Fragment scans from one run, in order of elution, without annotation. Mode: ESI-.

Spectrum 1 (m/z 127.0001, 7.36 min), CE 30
72.9640	100

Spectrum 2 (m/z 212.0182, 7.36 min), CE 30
92.0494	31
136.0427	23
141.0004	29
146.0965	44
148.1122	100
156.0113	17

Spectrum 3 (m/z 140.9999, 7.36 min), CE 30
87.0053	100
112.8556	76
121.0618	83

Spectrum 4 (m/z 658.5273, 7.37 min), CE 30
114.8430	18
115.9207	19
345.0260	17
480.2977	100
641.4918	17

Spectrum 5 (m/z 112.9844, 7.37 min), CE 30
91.3103	100
107.0854	97

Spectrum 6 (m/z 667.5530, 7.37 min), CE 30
74.0068	69
157.1339	71
220.2705	100
405.4979	72
542.5115	69
577.3618	73
651.8535	77

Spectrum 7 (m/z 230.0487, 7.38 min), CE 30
98.9436	28
132.4569	31
146.8027	31
168.6705	34
217.5462	100

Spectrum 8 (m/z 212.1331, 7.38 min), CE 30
92.0493	26
136.0427	20
141.0005	30
146.0966	48
148.1122	100
156.0115	19

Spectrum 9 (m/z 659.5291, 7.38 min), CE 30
87.9644	58
102.5788	61
106.6144	49
118.1354	57
144.3795	63
146.2941	62
220.6924	100
611.5604	60

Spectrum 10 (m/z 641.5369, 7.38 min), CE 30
146.1341	83
220.2546	86
380.8288	89
445.4624	100

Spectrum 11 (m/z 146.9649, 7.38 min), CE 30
74.8980	71
80.0958	100
83.0446	83
90.8751	95
107.9427	83
126.9135	86
128.0186	86
133.1463	83
145.1768	82

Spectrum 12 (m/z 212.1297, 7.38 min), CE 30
92.0494	29
134.0268	6
136.0427	23
141.0005	30
146.0965	48
148.1122	100
156.0115	21

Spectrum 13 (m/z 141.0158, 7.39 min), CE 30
107.9483	77
141.0177	100

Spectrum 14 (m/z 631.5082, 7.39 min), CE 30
86.6615	73
97.9726	68
152.8700	77
218.7159	87
218.7364	100

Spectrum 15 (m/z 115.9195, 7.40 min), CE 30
89.0134	38
99.9247	22
115.9196	100

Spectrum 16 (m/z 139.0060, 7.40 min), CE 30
96.4838	4
96.6153	3
96.9589	100
139.0060	37

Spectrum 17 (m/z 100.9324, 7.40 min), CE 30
99.9246	56
100.9324	100
100.9525	1

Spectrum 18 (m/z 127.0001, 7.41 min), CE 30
97.6816	93
99.3098	100

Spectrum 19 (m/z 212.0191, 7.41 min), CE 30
92.0494	32
134.0271	5
136.0426	21
141.0004	29
146.0965	43
148.1122	100
156.0117	16

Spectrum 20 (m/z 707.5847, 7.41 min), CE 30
71.9572	2
237.2225	8
238.2258	4
263.2395	4
273.9879	2
347.3323	4
348.3336	4
364.3578	3
365.3525	4
366.3432	3
390.3755	22
391.3774	30
407.3747	5
599.6002	3
617.6034	5
629.5171	3
646.6116	2
647.6206	100

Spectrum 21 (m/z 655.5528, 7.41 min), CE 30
75.3540	90
190.4899	95
249.4765	78
627.3801	100

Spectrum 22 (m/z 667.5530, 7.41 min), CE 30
168.0244	54
210.1046	58
234.1361	57
304.2488	100
478.7592	59

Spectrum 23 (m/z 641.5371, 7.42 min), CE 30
95.9600	69
274.9893	95
505.3237	100
556.0272	90

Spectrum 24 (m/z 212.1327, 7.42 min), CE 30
92.0494	34
136.0428	23
141.0004	36
146.0965	54
148.1122	100
156.0114	24

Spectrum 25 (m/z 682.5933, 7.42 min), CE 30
89.0414	41
105.8749	44
149.0016	50
304.2429	100
393.8048	50
682.5989	86

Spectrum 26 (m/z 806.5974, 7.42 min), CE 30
99.9248	4
100.9324	32
115.9195	100
116.9275	1
158.9746	51
628.5248	4

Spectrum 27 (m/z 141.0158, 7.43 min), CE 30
72.7713	94
73.4527	79
100.2319	79
113.4740	87
120.0318	100
123.0059	82

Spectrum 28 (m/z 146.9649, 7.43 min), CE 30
72.5898	100
98.1568	91
105.4005	95
128.0284	100

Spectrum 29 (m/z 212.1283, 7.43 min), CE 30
92.0493	33
136.0426	20
141.0005	28
146.0965	51
148.1122	100
156.0115	20

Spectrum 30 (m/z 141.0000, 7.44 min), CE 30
85.3362	88
99.9765	100
110.0589	90

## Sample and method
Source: Homo sapiens
Instrument: Thermo Q Exactive HF hybrid Orbitrap
Preparation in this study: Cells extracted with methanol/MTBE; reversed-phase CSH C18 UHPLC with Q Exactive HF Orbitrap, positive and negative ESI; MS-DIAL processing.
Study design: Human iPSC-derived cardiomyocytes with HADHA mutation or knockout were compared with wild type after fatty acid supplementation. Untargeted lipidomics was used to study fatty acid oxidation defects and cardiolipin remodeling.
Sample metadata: material: iPSC-derived cardiomyocytes; genotype: HADHA mutant; method: reversed phase C18, negative mode; time: 12 days; mass range: lowmz; treatment: fatty acid supplementation
Title: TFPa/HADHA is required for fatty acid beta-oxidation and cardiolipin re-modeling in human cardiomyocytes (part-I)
